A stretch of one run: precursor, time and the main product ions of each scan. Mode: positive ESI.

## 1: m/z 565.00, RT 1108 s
369.2617:18 355.2821:16 355.0678:21 351.2503:40 337.2712:14 333.2395:19 296.2287:16 295.2250:77 291.1944:16 278.2174:20 277.2153:100 135.1160:15 123.1159:14 121.1007:18 109.1006:23 97.1008:14 95.0854:32 81.0697:16

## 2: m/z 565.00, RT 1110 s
369.2632:16 355.2844:17 355.0701:16 351.2531:40 337.2736:14 333.2425:18 296.2308:15 295.2269:77 291.1956:19 278.2204:20 277.2166:100 165.1278:13 135.1174:13 123.1173:14 121.1014:16 109.1015:25 95.0857:29 81.0702:18

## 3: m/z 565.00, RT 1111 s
369.2643:17 355.2839:19 355.0701:14 351.2528:40 337.2733:14 333.2416:18 296.2309:17 295.2270:81 291.1955:15 278.2202:20 277.2167:100 165.1275:14 135.1168:15 121.1015:17 109.1013:22 109.0654:15 95.0858:28 81.0704:18

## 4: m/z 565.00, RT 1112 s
369.2637:18 355.2849:17 351.2536:44 337.2745:18 333.2431:19 296.2311:15 295.2275:81 291.1967:17 278.2205:22 277.2171:100 165.1278:16 147.1169:15 135.1167:17 121.1018:18 109.1014:24 109.0654:17 95.0857:31 81.0704:19

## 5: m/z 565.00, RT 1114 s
369.2605:16 355.2820:18 351.2513:39 337.2714:15 333.2400:16 296.2279:16 295.2250:80 291.1941:19 278.2189:22 277.2145:100 165.1263:16 135.1163:15 123.1161:14 121.1005:18 109.1010:25 109.0646:17 95.0854:29 81.0699:19

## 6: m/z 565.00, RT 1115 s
369.2623:17 355.2838:15 351.2513:40 337.2732:18 333.2419:18 313.2720:15 296.2289:16 295.2268:82 291.1949:21 278.2200:23 277.2157:100 165.1269:15 135.1172:14 121.1012:18 109.1012:24 109.0651:18 95.0856:29 81.0697:20

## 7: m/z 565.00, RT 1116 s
369.2605:18 355.2823:15 351.2521:39 337.2727:18 333.2419:17 308.2932:14 296.2286:15 295.2262:78 291.1952:19 278.2186:21 277.2159:100 135.1164:16 133.1010:14 121.1010:21 109.1015:27 109.0647:17 95.0856:30 81.0700:18

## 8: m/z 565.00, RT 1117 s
355.2843:18 351.2533:42 337.2732:15 333.2413:15 308.2951:18 296.2308:16 295.2275:83 291.1949:17 278.2204:22 277.2165:100 184.0741:18 135.1168:16 123.1174:16 121.1010:20 109.1017:26 109.0649:15 95.0858:32 81.0702:21

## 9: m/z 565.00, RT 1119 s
369.2657:16 355.2858:16 351.2536:41 337.2740:18 333.2441:17 308.2961:18 296.2314:15 295.2276:82 291.1963:19 278.2207:19 277.2176:100 184.0741:17 135.1172:16 121.1016:20 109.1014:28 109.0657:20 95.0861:34 81.0705:22

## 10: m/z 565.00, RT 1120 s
369.2661:17 351.2534:43 337.2743:17 333.2431:19 308.2953:23 296.2299:17 295.2271:80 291.1968:17 278.2206:23 277.2167:100 184.0741:20 135.1174:18 123.1173:17 121.1010:23 109.1017:29 95.0861:38 93.0700:17 81.0700:24

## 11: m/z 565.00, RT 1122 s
369.2623:16 355.0698:17 351.2536:36 333.2410:19 313.2736:17 308.2950:25 295.2267:80 291.1961:20 278.2196:18 277.2166:100 264.2685:16 184.0736:21 135.1166:20 121.1014:21 109.1016:31 109.0648:18 95.0855:35 81.0699:22

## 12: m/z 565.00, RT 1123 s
355.2835:18 351.2512:38 313.2722:17 308.2950:29 295.2266:71 291.1955:20 278.2193:21 277.2166:100 184.0733:19 147.1163:17 135.1170:20 133.1011:20 121.1016:28 109.1012:29 109.0648:18 97.1014:19 95.0858:42 81.0704:25

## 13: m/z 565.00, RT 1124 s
355.2857:19 355.0712:20 351.2533:39 308.2953:27 295.2269:73 291.1951:18 278.2205:21 277.2163:100 184.0742:24 165.1278:18 147.1175:20 133.1017:18 121.1015:24 109.1010:37 109.0654:19 97.1011:19 95.0857:47 81.0701:28

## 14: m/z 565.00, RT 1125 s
355.0692:26 351.2525:37 337.2730:19 313.2713:19 308.2950:26 295.2261:73 277.2159:100 184.0740:22 165.1269:17 135.1164:21 123.1168:18 121.1022:25 119.0842:19 109.1017:36 109.0652:19 107.0854:19 95.0856:45 81.0703:30

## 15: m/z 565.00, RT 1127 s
355.0709:24 351.2503:37 308.2944:33 295.2268:87 278.2192:21 277.2154:100 184.0733:32 165.1270:18 147.1171:25 135.1160:21 123.1171:18 121.1011:27 109.1007:41 107.0853:20 97.1010:22 97.0650:20 95.0855:59 81.0701:27

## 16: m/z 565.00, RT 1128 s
355.0695:24 351.2539:44 313.2742:25 308.2939:29 295.2357:21 295.2245:73 278.2173:22 277.2160:100 184.0733:28 147.1175:21 121.1012:35 109.1010:51 109.0653:27 98.9608:21 95.0855:57 93.0698:22 83.0858:23 81.0700:38

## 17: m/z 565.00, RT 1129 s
387.1683:19 355.0692:30 351.2525:32 337.2728:19 308.2949:33 295.2260:70 278.2193:22 277.2163:100 184.0743:26 165.1277:20 133.1018:21 121.1013:30 109.1012:39 109.0649:19 97.1014:20 95.0857:46 93.0703:19 81.0704:23

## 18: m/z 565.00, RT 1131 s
355.0703:31 351.2524:37 313.2735:22 308.2950:33 295.2262:77 277.2156:100 184.0726:25 170.9956:22 147.1163:22 135.1162:23 133.1008:24 121.1009:29 109.1011:51 107.0861:23 98.9615:23 97.1016:25 95.0860:49 81.0695:35

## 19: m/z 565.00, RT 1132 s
355.0674:25 351.2531:40 308.2940:36 295.2281:86 281.0518:22 278.2213:24 277.2169:100 184.0732:27 147.1157:22 135.1173:27 133.1014:26 123.1167:23 121.1014:35 109.1019:28 98.9615:25 95.0859:70 93.0702:22 81.0700:36

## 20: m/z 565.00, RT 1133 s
355.0703:41 351.2537:39 308.2959:39 295.2276:77 281.0508:24 278.2200:24 277.2161:100 184.0735:31 161.1328:27 135.1174:32 123.1180:26 121.1014:28 109.1013:42 107.0859:25 97.1006:26 95.0860:61 93.0706:29 81.0704:39

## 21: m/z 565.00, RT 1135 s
355.0698:26 351.2530:31 308.2953:29 295.2281:64 278.2193:21 277.2169:100 184.0735:21 170.9961:29 149.0236:21 135.1168:20 133.1013:21 121.1023:36 109.1016:44 109.0654:25 97.1012:24 95.0855:51 93.0713:22 81.0711:35

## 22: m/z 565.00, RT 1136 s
355.0701:27 351.2544:32 308.2966:32 295.2270:59 277.2173:100 161.1331:21 149.0243:21 147.1173:19 135.1177:18 123.1172:20 121.1012:32 109.1014:39 107.0874:21 98.9614:19 95.0861:54 93.0705:18 83.0861:26 81.0702:33

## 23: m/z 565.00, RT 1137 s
355.0707:29 351.2564:41 313.2746:28 295.2289:71 277.2169:100 184.0750:23 147.1189:21 135.1165:22 123.1175:22 121.1022:26 109.1023:43 105.0698:21 98.9610:26 97.1009:26 95.0860:60 93.0703:26 83.0867:21 81.0707:41

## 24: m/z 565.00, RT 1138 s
355.0695:27 351.2529:47 313.2747:27 308.2946:40 295.2279:77 278.2205:30 277.2167:100 135.1167:32 133.0993:29 121.1003:47 109.1012:58 109.0647:27 107.0859:32 98.9617:30 97.0649:30 95.0864:52 93.0698:34 81.0693:34

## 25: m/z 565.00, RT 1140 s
355.0698:22 351.2552:34 351.1309:24 308.2942:27 295.2267:75 277.2171:100 170.9961:22 149.0252:23 147.1172:24 123.1171:29 121.1017:24 119.0858:22 109.1019:35 105.0696:21 97.1021:24 95.0861:51 83.0856:29 81.0708:47

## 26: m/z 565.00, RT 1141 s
351.2523:32 313.2754:23 308.2927:20 295.2282:54 281.0486:22 277.2170:100 149.0235:28 147.1166:20 135.1179:28 123.1182:28 121.1018:29 109.1015:44 98.9626:33 97.1020:22 95.0860:71 93.0705:22 83.0862:28 81.0707:35

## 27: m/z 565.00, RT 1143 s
355.0778:21 351.2509:26 295.2281:68 291.1989:26 281.0490:21 277.2162:100 149.0224:28 135.1171:41 133.1016:22 121.1018:28 119.0864:22 109.1013:48 109.0657:28 107.0864:24 105.0692:21 95.0855:55 83.0849:26 81.0704:37

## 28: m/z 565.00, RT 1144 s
351.2479:24 313.2726:22 308.2969:25 295.2281:63 291.1957:23 281.0543:23 277.2170:100 149.0228:32 135.1179:29 121.1019:36 119.0865:22 109.1017:43 109.0657:29 107.0859:27 98.9623:23 95.0861:63 93.0709:27 81.0708:41

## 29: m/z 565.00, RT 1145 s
351.2528:49 308.2979:37 295.2281:92 291.1969:32 277.2182:100 233.0017:32 149.1342:30 149.0244:32 147.1164:29 145.1008:30 121.1025:44 109.1018:67 109.0651:39 107.0859:29 97.1022:36 95.0865:70 93.0707:38 81.0709:46

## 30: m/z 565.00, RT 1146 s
357.1444:32 351.2534:53 351.1288:39 308.2991:42 295.2265:87 277.2173:98 164.8749:35 161.1342:32 149.0255:41 147.1189:34 133.1015:35 121.1014:46 109.1018:61 109.0658:41 98.9631:38 95.0865:100 83.0861:33 81.0707:69

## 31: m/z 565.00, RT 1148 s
355.0717:43 351.2520:33 351.1323:30 308.2946:29 295.2292:68 277.2174:100 233.0003:31 135.1187:27 123.1181:27 121.1017:31 109.1020:68 109.0664:35 98.9617:27 97.0659:26 95.0871:52 93.0708:29 83.0857:27 81.0711:36

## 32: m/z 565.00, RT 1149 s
371.7969:32 355.0674:42 351.2518:55 295.2280:68 277.2155:100 233.0027:47 164.8759:31 149.0244:48 123.1162:27 121.1019:35 109.1010:63 109.0655:36 105.0692:30 97.1006:32 95.0860:64 93.0709:32 83.0868:30 81.0698:46

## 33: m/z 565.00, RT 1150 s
371.7963:35 357.1487:35 355.0686:40 351.2509:51 351.1316:34 295.2274:75 277.2159:100 232.9996:34 149.0233:59 147.1178:34 133.1021:31 123.1164:35 121.1013:46 109.1016:60 109.0647:42 97.0668:34 95.0865:80 81.0708:48

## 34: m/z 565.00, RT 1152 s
371.7956:32 357.1423:25 355.0737:36 351.2525:33 295.2272:76 277.2160:100 149.0230:53 147.1190:32 135.1158:28 133.1018:31 121.1007:42 119.0862:31 109.1016:51 109.0650:31 97.0659:34 95.0864:59 93.0690:27 81.0707:39

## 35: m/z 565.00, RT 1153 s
371.7968:46 357.1474:43 351.2569:37 295.2253:75 277.2155:100 233.0009:40 164.8731:50 149.0234:45 135.1161:33 123.1169:33 119.0864:42 109.1040:34 109.0988:34 105.0698:30 97.1002:35 95.0859:55 93.0703:30 81.0709:46

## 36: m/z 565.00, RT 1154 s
371.7994:38 357.1488:32 355.0705:31 351.2542:35 351.1321:36 295.2289:83 277.2169:100 233.0013:48 164.8730:41 149.0234:63 133.1014:27 109.1020:53 109.0665:43 105.0711:43 95.0856:80 83.0857:41 81.0708:40 71.0861:30

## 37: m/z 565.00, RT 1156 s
371.7965:48 357.1477:49 355.0700:42 351.2565:36 308.2927:34 295.2274:70 277.2165:100 233.0000:53 164.8742:37 149.0241:56 121.1004:44 119.0858:34 109.1006:68 109.0652:38 107.0859:47 97.0651:37 95.0869:89 81.0711:58

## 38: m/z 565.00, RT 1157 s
372.7973:28 371.7969:36 355.0769:31 351.2481:28 341.0199:35 313.2715:36 295.2271:55 281.8029:28 277.2189:70 233.0038:30 149.0242:100 121.1009:44 109.1020:66 109.0648:45 98.9601:28 95.0864:80 93.0689:28 81.0702:47

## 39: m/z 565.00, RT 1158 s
371.7889:29 308.2958:29 295.2292:48 277.2171:67 233.0085:27 164.8763:41 149.0247:35 135.1178:27 123.1181:30 121.1027:30 119.0868:30 109.1021:49 109.0648:32 107.0866:27 97.0648:40 95.0862:100 83.0867:35 81.0706:36

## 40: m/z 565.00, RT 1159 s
371.8041:30 357.1428:45 355.0723:35 295.2270:67 277.2157:100 233.0022:41 172.8642:31 164.8730:27 149.0212:49 121.1008:59 115.9634:30 109.1004:55 109.0644:47 107.0864:37 97.0661:37 95.0854:72 85.1028:31 81.0702:64

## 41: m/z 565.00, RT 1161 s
371.7930:32 357.1482:34 351.2552:31 351.1323:39 308.2953:40 277.2174:93 233.0015:34 164.8726:30 149.0221:62 147.1179:29 121.1025:38 109.1011:64 109.0651:30 105.0717:34 98.9624:31 95.0856:100 83.0857:30 81.0698:61

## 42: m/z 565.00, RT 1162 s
371.7962:50 357.1493:43 355.0651:35 351.2521:42 341.0191:31 295.2204:45 281.0498:32 277.2161:100 233.0008:44 164.8733:49 149.0223:81 135.1160:31 133.1011:34 109.1001:71 107.0854:47 97.0629:41 95.0857:80 81.0692:40

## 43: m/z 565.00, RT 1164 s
371.7968:56 357.1480:61 355.0685:34 351.2504:65 295.2249:66 277.2175:100 233.0019:40 172.8611:45 149.0228:46 145.1013:33 121.1019:40 109.1002:40 105.0696:49 97.1015:36 95.0853:65 93.0692:34 91.0550:38 81.0708:52

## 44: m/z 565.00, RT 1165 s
371.8047:42 371.7910:44 357.1443:39 355.0712:37 351.2543:37 295.2220:42 281.0493:42 277.2188:92 164.8750:51 149.0246:100 133.1012:37 123.1159:36 123.0806:37 121.1003:53 109.1013:59 109.0673:39 95.0864:76 81.0697:91

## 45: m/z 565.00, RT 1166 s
371.7939:67 357.1471:78 355.0685:46 314.7983:38 308.2955:48 295.2280:34 277.2154:86 233.0023:65 172.8619:35 149.0235:100 133.1012:50 121.1011:52 119.0852:49 113.9630:44 109.1014:87 109.0684:44 95.0858:79 81.0699:43

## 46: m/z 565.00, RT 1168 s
371.7978:64 357.1462:65 351.1278:51 314.8021:46 308.2985:48 295.2216:63 281.8033:42 277.2083:41 233.0013:65 149.0248:98 133.1001:63 117.0715:43 109.1015:80 109.0634:48 105.0701:81 95.0851:100 81.0714:55 79.0532:42

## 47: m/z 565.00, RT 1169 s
371.7975:55 357.1465:56 341.0208:28 295.2236:34 192.9749:34 164.8744:44 163.0933:27 161.1322:35 149.0235:100 135.1192:35 121.1030:27 109.1016:46 109.0651:42 107.0847:32 101.0237:28 97.1018:31 95.0865:51 81.0709:57

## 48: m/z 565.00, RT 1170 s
371.8059:42 371.7897:40 357.1512:98 295.2252:36 277.2149:70 233.0040:57 185.1191:33 149.0237:100 139.0511:46 114.9491:39 113.9646:49 109.1001:63 109.0655:53 105.0704:44 95.0856:84 93.0708:44 83.0870:53 81.0729:50

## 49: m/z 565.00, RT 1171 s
371.7962:60 357.1454:90 355.0658:45 351.2522:39 314.7967:31 295.2302:40 281.8007:34 277.2156:87 233.0003:36 172.8630:42 149.0238:100 135.1151:39 123.1156:40 119.0830:33 109.1009:36 95.0854:42 93.0695:34 81.0699:35

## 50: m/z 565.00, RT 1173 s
371.7965:47 367.1026:40 351.1331:37 277.2128:68 233.0039:45 172.8617:36 168.8678:47 164.8735:38 149.0233:100 147.1179:42 119.0854:54 109.1019:54 109.0651:51 105.0702:49 101.0230:41 95.0860:89 83.0877:45 81.0713:46

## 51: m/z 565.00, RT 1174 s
371.8034:31 371.7928:44 357.1484:47 295.2307:28 282.8078:32 277.2146:41 233.0008:54 172.8630:45 168.8682:29 164.8735:32 149.0235:100 121.1014:52 119.0852:34 113.9628:30 109.1022:53 109.0648:29 109.0397:28 95.0870:61

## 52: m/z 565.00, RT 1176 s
371.7972:74 357.1445:36 314.8071:32 282.8053:44 277.2161:76 236.9604:37 233.0002:45 192.9690:37 172.8631:47 149.1304:44 149.0255:100 147.1153:41 131.9289:33 109.1018:97 107.0860:37 97.0652:38 95.0857:92 81.0695:47

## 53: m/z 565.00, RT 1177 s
371.7985:79 357.1468:62 314.7948:36 277.2179:61 172.8602:46 149.0291:45 149.0229:100 135.1157:35 123.1161:38 113.9636:39 109.1007:46 107.0857:44 97.9689:56 97.0655:36 95.0852:63 94.0651:35 93.0706:49 81.0701:61

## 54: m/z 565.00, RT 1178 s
371.7968:87 357.1436:39 351.1342:35 314.7958:46 281.0449:33 277.2158:70 233.0020:66 172.8638:72 161.1329:34 149.0226:100 145.0997:39 129.0703:36 121.1016:42 121.0254:40 113.9628:52 109.1040:53 95.0860:61 81.0684:44

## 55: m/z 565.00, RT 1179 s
371.7963:58 367.0992:29 357.1573:28 351.1320:30 314.7950:34 295.2255:32 277.2171:53 233.0044:24 172.8617:25 149.0251:100 135.1169:29 134.0980:24 113.9630:33 109.0988:28 109.0649:42 98.9837:29 97.0627:26 95.0862:59

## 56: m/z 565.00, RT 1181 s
371.7953:73 295.2231:35 281.8064:38 277.2178:48 233.0019:68 179.0808:37 172.8654:79 168.8698:34 149.0228:100 147.1150:32 121.1021:44 119.0880:43 113.9657:39 109.1016:48 109.0648:36 97.9698:33 95.0886:47 81.0700:56

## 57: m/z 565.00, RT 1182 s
445.8008:39 404.7890:45 371.7964:100 367.1055:32 357.1497:39 351.1300:43 314.8009:64 277.2155:85 233.0019:65 172.8608:62 168.8700:50 149.0197:46 137.0355:42 113.9630:44 107.0811:33 97.0659:34 95.0868:67 93.0701:45

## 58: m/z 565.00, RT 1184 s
371.8005:42 371.7897:31 367.1020:40 314.7943:33 277.2150:42 233.0040:26 179.0837:30 172.8599:26 164.9739:26 149.0241:100 123.1186:24 121.0998:39 114.9504:24 113.9633:28 109.0988:33 107.0857:38 95.0856:29 83.0854:23

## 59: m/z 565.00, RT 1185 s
371.7928:72 367.1020:75 314.7985:68 283.8091:45 232.9978:60 172.8617:83 164.8723:37 163.0849:42 149.0228:100 139.0480:44 133.1012:43 121.0996:35 109.1001:48 97.1013:43 97.0667:35 95.0846:39 91.0564:35 81.0713:36

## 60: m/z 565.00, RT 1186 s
408.1302:44 371.7934:100 367.0974:45 357.1456:59 277.2128:41 232.9974:53 172.8625:48 149.0201:93 131.0842:43 121.0992:59 111.0421:37 109.1006:65 109.0630:66 97.9699:53 97.0643:44 95.0863:69 83.0862:48 69.0712:53

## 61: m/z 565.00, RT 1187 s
371.7896:33 367.1064:27 314.7984:27 281.8016:48 277.2136:39 233.0024:21 232.9942:26 205.0029:21 172.8597:56 164.8737:22 149.0233:100 147.1163:26 113.9647:42 109.0636:42 105.0705:24 97.9706:34 95.0844:51 81.0694:33

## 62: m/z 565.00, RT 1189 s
371.8053:31 367.1026:32 283.8168:24 282.8123:22 277.2143:46 233.0014:56 232.9913:24 172.8650:29 149.0249:100 133.1026:32 121.1005:37 117.0694:23 113.9635:28 109.0672:32 105.0696:27 95.0842:26 91.0531:35 81.0695:45

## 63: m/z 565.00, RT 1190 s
408.1322:24 372.7931:21 314.8039:29 277.2160:37 233.0011:33 172.8625:66 149.0241:100 137.0602:35 119.0838:23 117.0698:34 113.9641:50 109.1004:36 97.9691:23 97.0652:34 95.0858:31 93.0664:24 91.0543:22 83.0838:35

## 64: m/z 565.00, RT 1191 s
371.7962:45 308.2950:23 295.2214:32 251.0108:27 233.0011:24 172.8609:41 149.0234:100 137.9654:21 137.0602:23 123.1165:31 121.1024:22 113.9637:27 109.1017:34 105.0704:27 101.0228:31 96.9382:20 95.0862:29 93.0716:22

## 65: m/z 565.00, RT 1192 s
371.7959:31 326.7943:21 235.0144:21 232.9977:78 214.9921:23 201.0462:23 192.9714:22 172.8622:42 149.0207:100 123.1167:28 113.9626:29 109.0994:45 109.0640:42 105.0678:23 97.9675:41 97.0565:21 91.0536:26 81.0700:32

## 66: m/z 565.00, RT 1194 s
371.7984:27 367.1021:17 314.7974:26 285.1479:19 232.9999:60 172.8623:51 149.0213:100 131.0828:21 121.0990:19 113.9628:27 109.1012:20 109.0646:19 105.0726:19 97.9675:18 97.0674:19 95.0842:35 93.0686:19 91.0542:18

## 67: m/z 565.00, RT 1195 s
371.7945:41 326.7965:23 233.0001:34 205.0056:21 192.9690:22 172.8623:86 168.8692:24 164.8736:27 149.0240:100 119.0852:35 113.9633:54 109.1007:22 107.0845:24 97.9692:29 96.9619:26 95.0850:36 83.0858:32 81.0681:29

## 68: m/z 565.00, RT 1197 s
371.7927:35 367.1010:25 318.7934:23 314.8004:19 251.0148:17 233.0008:37 172.8622:56 168.8669:18 149.0247:100 121.1029:22 121.0291:18 119.0856:17 117.0712:17 113.9629:31 97.1017:17 91.0539:26 83.0849:19 81.0711:23

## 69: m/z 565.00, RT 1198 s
371.7979:39 277.2175:29 233.0014:40 173.8712:29 172.8619:100 164.9742:30 164.8710:26 149.0239:80 145.0651:26 138.0633:27 113.9632:49 111.0430:26 109.1009:39 97.9709:41 97.0663:26 95.0849:48 91.0551:33 81.0697:30

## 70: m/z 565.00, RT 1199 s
445.8014:17 371.7972:26 314.7979:17 277.2203:22 235.0170:30 233.0009:43 190.8728:25 173.8699:20 172.8623:65 149.0234:100 137.0674:28 137.0314:16 123.0545:19 121.0661:16 113.9630:35 109.0649:16 97.9713:23 91.0548:18

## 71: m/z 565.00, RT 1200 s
367.1057:28 355.0706:41 234.0064:26 233.0044:45 192.9683:27 184.8638:30 172.8631:96 170.8660:33 149.0244:100 135.1147:26 113.9632:59 111.0455:25 109.1000:40 101.0260:27 97.9697:45 95.0889:29 81.0697:25 67.0541:28

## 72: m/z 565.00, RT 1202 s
371.8030:43 314.7966:24 281.7989:23 233.0065:51 177.0692:24 173.8655:25 172.8628:65 164.9748:24 163.0872:25 149.0233:100 137.0593:25 137.0364:21 135.1170:21 129.8797:28 113.9638:61 109.1012:24 97.9696:52 87.1037:20

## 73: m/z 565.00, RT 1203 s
371.7964:58 365.0857:20 314.7975:21 233.0009:51 208.9678:24 192.9688:24 172.8621:82 168.8675:22 149.0240:100 137.9654:31 135.1171:23 113.9636:63 109.1020:31 97.9691:60 96.9609:24 96.9372:23 95.0869:43 93.0699:27

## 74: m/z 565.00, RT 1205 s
371.8023:26 318.7880:24 246.8660:24 244.7926:25 233.0004:40 201.0434:24 186.9964:24 172.8631:92 172.8558:35 155.8593:25 149.0240:100 134.0968:21 133.1022:24 113.9644:38 97.9694:34 95.0855:30 91.0543:32 72.9380:33

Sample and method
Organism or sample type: Actinobacteria
MS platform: Xevo G2 Q-Tof
Study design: Marine actinobacteria isolate A07A1 was obtained from marine biota and examined for antibiofilm activity.
Sample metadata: method: Xevo G2 Q-Tof
Title: A07A1 Actinobacteria as Antibiofilm
